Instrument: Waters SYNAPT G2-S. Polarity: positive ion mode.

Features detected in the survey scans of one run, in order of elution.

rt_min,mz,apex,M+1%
20.46,327.075,2.2e2,-
20.47,840.140,2.1e2,-
20.47,613.342,4.7e2,-
20.47,579.321,2.4e2,-
20.48,270.099,2.5e2,-
20.48,457.322,2.6e2,-
20.49,570.449,3.3e2,-
20.49,575.094,3.1e2,-
20.49,135.926,2.5e2,-
20.50,579.316,3.7e2,-
20.50,596.318,2.4e2,-
20.50,383.308,2.1e2,36
20.50,592.123,2.2e2,-
20.51,363.306,2.2e2,-
20.51,613.333,2.7e2,-
20.51,143.958,2.6e2,-
20.51,597.332,2.3e2,-
20.51,519.330,2.2e2,-
20.52,613.350,2.3e2,-
20.52,575.092,4.2e2,-
20.52,327.075,2.4e2,-
20.53,307.279,2.6e2,-
20.53,430.385,2.3e2,-
20.54,457.327,2.8e2,-
20.54,279.090,4.7e2,-
20.54,383.328,2.4e2,-
20.55,513.360,3.3e2,-
20.55,99.512,2.8e2,-
20.56,551.284,2.3e2,-
20.56,633.328,3.4e2,-
20.56,162.061,2.7e2,-
20.57,458.465,3.5e2,43
20.57,479.304,2.8e2,-
20.57,167.992,4.0e2,-
20.57,526.427,3.4e2,-
20.60,149.022,2.3e2,-
20.60,592.119,2.2e2,-
20.60,513.367,4.3e2,-
20.60,270.099,2.5e2,-
20.60,388.391,2.5e2,-
20.60,575.097,4.6e2,-
20.60,383.309,3.4e2,-
20.60,482.394,2.6e2,-
20.60,351.246,2.3e2,-
20.61,136.061,2.4e2,-
20.62,363.306,2.3e2,-
20.62,327.074,3.3e2,-
20.63,569.294,4.7e2,35
20.63,482.400,4.0e2,45
20.63,312.360,2.4e2,-
20.63,542.556,2.3e2,-
20.64,333.331,3.1e2,-
20.64,613.342,3.7e2,-
20.64,598.327,2.2e2,-
20.65,645.322,2.2e2,-
20.66,230.245,2.3e2,-
20.66,579.319,2.1e2,-
20.67,377.318,3.4e2,-
20.67,407.207,3.2e2,-
20.67,613.350,2.4e2,-
20.68,341.088,2.2e2,-
20.68,421.349,3.3e2,-
20.68,270.099,2.3e2,-
20.68,594.488,2.9e2,-
20.69,421.344,3.0e2,-
20.69,569.304,2.3e2,-
20.69,133.929,3.5e2,-
20.69,333.330,2.5e2,-
20.70,621.325,2.5e2,-
20.70,333.295,2.7e2,-
20.70,311.252,3.4e2,-
20.71,438.372,3.2e2,-
20.71,135.925,3.1e2,-
20.71,99.967,2.4e2,-
20.71,596.306,2.2e2,-
20.72,377.321,4.4e2,-
20.72,544.454,3.5e2,-
20.72,360.356,2.5e2,-
20.72,545.446,3.0e2,-
20.72,230.245,2.8e2,-
20.72,325.207,2.6e2,-
20.74,141.982,2.4e2,-
20.74,443.288,2.4e2,-
20.74,545.453,3.7e2,-
20.75,613.547,2.7e2,-
20.75,596.313,3.0e2,-
20.76,621.328,2.2e2,-
20.76,270.101,3.0e2,-
20.77,363.306,3.4e2,-
20.77,633.324,3.7e2,-
20.78,360.359,2.3e2,-
20.78,306.276,2.3e2,-
20.78,549.406,4.1e2,-
20.79,233.076,3.8e2,-
20.79,645.324,2.4e2,-
20.79,425.406,2.4e2,-
20.79,613.339,3.9e2,-
20.79,579.315,2.1e2,-
20.82,340.317,4.7e2,20
20.82,514.370,2.4e2,-
20.82,136.060,2.2e2,-
20.82,622.461,2.2e2,-
20.84,550.619,3.1e2,-
20.84,633.329,2.4e2,-
20.84,569.291,3.0e2,-
20.84,261.124,2.2e2,-
20.84,143.958,2.2e2,-
20.84,340.262,2.2e2,-
20.85,597.321,3.7e2,-
20.85,406.282,2.8e2,-
20.85,878.390,2.7e2,-
20.85,598.329,2.6e2,-
20.85,633.319,4.3e2,39
20.85,310.241,4.2e2,-
20.85,550.457,2.3e2,-
20.86,124.086,3.7e2,-
20.86,171.147,3.7e2,-
20.86,575.093,3.7e2,-
20.86,340.258,2.9e2,-
20.86,325.206,2.2e2,-
20.87,333.330,4.3e2,-
20.87,401.336,2.6e2,-
20.87,141.982,2.8e2,-
20.87,100.956,3.5e2,-
20.87,341.090,2.4e2,-
20.88,194.115,2.3e2,-
20.88,360.358,3.2e2,-
20.88,149.023,2.4e2,-
20.89,545.454,3.9e2,-
20.89,579.313,2.5e2,-
20.91,597.328,4.5e2,-
20.91,613.348,3.3e2,-
20.91,369.426,3.3e2,-
20.91,325.208,3.1e2,-
20.91,464.350,3.1e2,-
20.92,569.292,2.4e2,-
20.92,230.246,2.2e2,-
20.92,546.477,2.4e2,-
20.93,497.336,4.2e2,-
20.93,565.380,3.4e2,-
20.93,597.318,2.9e2,57
20.93,674.455,2.6e2,-
20.93,459.376,2.7e2,-
20.93,514.367,2.2e2,-
20.93,363.305,2.8e2,-
20.93,549.412,2.5e2,-
20.94,612.334,3.9e2,-
20.95,481.357,3.2e2,-
20.96,124.086,3.8e2,-
20.96,633.324,3.6e2,-
20.96,596.313,2.4e2,-
20.96,664.505,2.3e2,-
20.96,569.298,2.2e2,-
20.96,550.616,2.6e2,-
20.96,550.409,2.5e2,-
20.97,506.433,3.0e2,-
20.97,414.427,2.4e2,-
20.98,306.275,3.4e2,-
20.98,195.120,2.4e2,-
20.98,414.422,2.4e2,-
20.99,545.452,4.4e2,-
20.99,575.093,4.3e2,-
20.99,579.312,3.4e2,-
20.99,634.324,2.2e2,-
21.01,506.439,2.7e2,-
21.01,292.258,2.4e2,-
21.02,270.097,2.4e2,-
21.02,788.598,2.8e2,-
21.02,356.281,2.4e2,-
21.02,621.320,2.3e2,-
21.02,230.244,2.2e2,-
21.03,481.200,2.6e2,-
21.06,423.319,4.2e2,-
21.06,462.409,2.5e2,-
21.06,569.291,2.2e2,-
21.06,311.078,2.1e2,-
21.06,141.982,2.8e2,-
21.06,482.191,2.3e2,-
21.06,325.207,2.9e2,-
21.06,143.958,2.4e2,-
21.07,151.095,3.4e2,-
21.07,638.559,2.6e2,-
21.08,613.351,2.1e2,-
21.09,592.118,3.6e2,-
21.09,550.621,2.8e2,-
21.09,360.358,2.4e2,-
21.09,646.325,2.4e2,-
21.10,463.311,3.9e2,39
21.10,402.355,3.0e2,-
21.10,139.111,2.4e2,-
21.10,521.378,2.4e2,-
21.10,788.598,2.3e2,-
21.10,638.292,4.2e2,-
21.10,423.324,2.8e2,-
21.11,314.219,2.6e2,-
21.11,405.272,2.5e2,-
21.11,325.208,2.4e2,-
21.11,185.115,3.7e2,-
21.11,423.319,4.3e2,-
21.12,133.063,3.3e2,-
21.12,304.295,2.3e2,-
21.12,597.324,4.1e2,-
21.12,613.339,3.0e2,-
21.12,550.410,2.8e2,54
21.12,295.209,3.4e2,-
21.12,399.243,2.9e2,-
21.12,552.287,2.8e2,-
21.12,235.166,2.5e2,-
21.12,582.539,2.2e2,-
21.13,383.310,4.7e2,-
21.13,368.417,3.7e2,-
21.13,261.125,3.1e2,-
21.13,582.534,2.6e2,-
21.13,551.277,3.3e2,-
21.13,596.311,2.7e2,-
21.13,629.187,2.5e2,58
21.13,226.213,2.3e2,-
21.13,439.418,2.1e2,-
21.13,100.956,3.7e2,-
21.13,514.369,3.2e2,-
21.14,645.321,4.4e2,-
21.14,482.205,2.8e2,-
21.14,565.366,2.8e2,-
21.14,341.087,2.7e2,-
21.14,363.310,2.3e2,-
21.15,270.098,3.1e2,-
21.15,592.125,2.8e2,-
21.15,405.276,2.4e2,-
21.16,136.060,3.3e2,-
21.16,284.291,2.8e2,-
21.16,171.136,2.5e2,-
21.16,363.303,2.2e2,-
21.16,597.330,3.8e2,-
21.16,621.322,2.6e2,-
21.17,613.348,4.1e2,-
21.17,628.183,4.0e2,-
21.17,368.421,3.9e2,-
21.17,569.294,2.7e2,-
21.17,402.353,2.4e2,-
21.18,628.190,2.5e2,-
21.18,548.918,2.1e2,-
21.20,171.147,3.5e2,-
21.20,326.302,2.2e2,-
21.20,458.332,2.4e2,-
21.20,550.622,2.7e2,-
21.20,664.506,2.4e2,-
21.21,550.614,3.1e2,-
21.21,413.262,2.8e2,-
21.21,360.358,2.6e2,-
21.21,479.310,2.5e2,-
21.21,539.905,2.5e2,-
21.21,355.064,2.3e2,-
21.21,645.323,4.2e2,-
21.21,133.062,4.1e2,-
21.21,481.204,3.8e2,-
21.21,327.073,3.1e2,-
21.21,548.915,3.0e2,-
21.22,279.088,4.5e2,-
21.22,613.339,3.1e2,-
21.23,333.330,4.5e2,-
21.23,710.196,3.4e2,-
21.23,964.420,3.0e2,100
21.23,548.424,2.3e2,-
21.23,579.310,2.3e2,-
21.24,149.058,2.9e2,-
21.24,401.354,2.2e2,-
21.24,693.168,2.4e2,-
21.24,306.274,2.3e2,-
21.25,565.382,3.5e2,-
21.25,270.099,3.4e2,-
21.25,575.096,2.8e2,-
21.25,550.417,2.3e2,-
21.26,551.289,2.6e2,-
21.29,634.327,2.3e2,-
21.29,625.353,2.2e2,-
21.31,595.312,4.1e2,-
21.31,639.566,2.3e2,-
21.31,513.366,4.6e2,32
21.31,135.925,2.4e2,-
21.31,592.118,3.6e2,-
21.31,540.404,3.3e2,-
21.31,577.299,2.3e2,-
21.32,283.279,4.0e2,-
21.32,551.408,2.3e2,-
21.32,722.541,4.6e2,-
21.32,703.260,4.4e2,53
21.32,539.905,3.2e2,-
21.32,251.047,2.7e2,-
21.32,341.090,2.4e2,-
21.32,521.373,2.2e2,-
21.33,171.148,4.7e2,-
21.33,725.245,4.0e2,-
21.33,597.331,3.8e2,-
21.33,548.411,3.6e2,-
21.33,407.331,3.3e2,-
21.33,637.541,3.8e2,-
21.33,424.356,3.1e2,-
21.34,552.290,3.4e2,-
21.34,742.221,2.5e2,-
21.35,725.252,3.6e2,-
21.35,550.622,3.2e2,-
21.35,622.457,2.9e2,-
21.35,722.298,3.1e2,-
21.35,341.087,3.0e2,-
21.35,437.246,2.1e2,-
21.35,638.567,4.1e2,-
21.35,475.292,3.4e2,-
21.36,516.418,4.4e2,29
21.36,338.167,3.5e2,-
21.36,741.224,3.3e2,-
21.36,567.377,3.3e2,-
21.36,613.345,3.2e2,-
21.36,572.408,2.8e2,-
21.36,141.982,2.7e2,-
21.36,623.469,2.5e2,-
21.36,573.265,2.3e2,-
21.36,637.550,2.2e2,-
21.37,395.200,2.6e2,-
21.37,327.075,3.7e2,-
21.37,251.044,4.4e2,-
21.37,622.466,4.4e2,-
21.37,517.423,3.0e2,-
21.37,363.307,2.4e2,-
21.37,577.299,2.3e2,-
21.38,637.542,4.2e2,-
21.38,531.402,2.2e2,-
21.38,327.248,4.6e2,-
21.38,488.388,2.6e2,-
21.38,368.420,2.5e2,-
21.38,149.022,2.2e2,-
21.39,270.100,3.1e2,-
21.39,614.445,2.7e2,-
21.39,596.309,2.2e2,-
21.39,848.621,2.3e2,-
21.39,552.284,3.6e2,-
21.40,539.901,4.1e2,-
21.40,124.086,3.4e2,-
21.40,665.509,3.2e2,-
21.40,1007.439,3.1e2,152
21.40,360.358,3.0e2,-
21.40,592.120,2.9e2,-
21.40,279.229,2.4e2,-
21.40,413.256,2.1e2,-
21.40,333.332,3.8e2,-
21.40,804.592,2.7e2,-
21.41,383.327,2.5e2,-
21.41,118.064,2.1e2,-
21.41,722.542,2.3e2,-
21.41,645.314,3.1e2,-
21.42,638.548,4.2e2,-
21.42,546.461,3.2e2,-
21.42,575.098,3.1e2,-
21.43,663.445,2.8e2,-
21.43,230.246,2.9e2,-
21.44,391.280,2.5e2,-
21.44,313.268,2.3e2,-
21.44,95.086,2.3e2,-
21.44,551.413,2.2e2,-
21.44,486.496,4.5e2,-
21.45,566.385,4.1e2,-
21.45,548.924,3.5e2,-
21.45,161.059,3.0e2,-
21.45,720.292,2.4e2,-
21.45,622.458,2.4e2,-
21.45,360.357,2.3e2,-
21.46,327.252,3.2e2,-
21.47,597.326,4.4e2,-
21.47,760.572,2.5e2,-
21.48,638.564,2.8e2,-
21.48,613.334,2.5e2,-
21.48,458.396,2.4e2,-
21.48,549.422,3.9e2,-
21.48,723.040,2.1e2,-
21.48,633.325,4.1e2,-
21.48,569.293,3.2e2,-
21.48,151.095,3.2e2,-
21.48,413.259,2.8e2,-
21.48,325.267,2.1e2,-
21.49,760.562,3.2e2,63
21.49,516.421,2.3e2,-
21.49,521.373,2.1e2,-
21.49,613.350,2.4e2,-
21.49,340.264,2.1e2,-
21.52,595.319,2.6e2,-
21.52,551.626,2.3e2,-
21.52,645.328,3.1e2,-
21.52,373.303,2.1e2,-
21.53,575.091,4.1e2,34
21.53,236.166,3.2e2,-
21.53,251.045,3.1e2,-
21.53,742.556,2.4e2,-
21.53,595.305,3.8e2,-
21.54,597.324,3.9e2,-
21.54,633.315,2.9e2,-
21.54,516.416,2.7e2,-
21.54,621.327,4.4e2,-
21.55,395.290,3.8e2,-
21.55,575.096,3.1e2,-
21.55,573.265,2.2e2,-
21.55,325.268,2.2e2,-
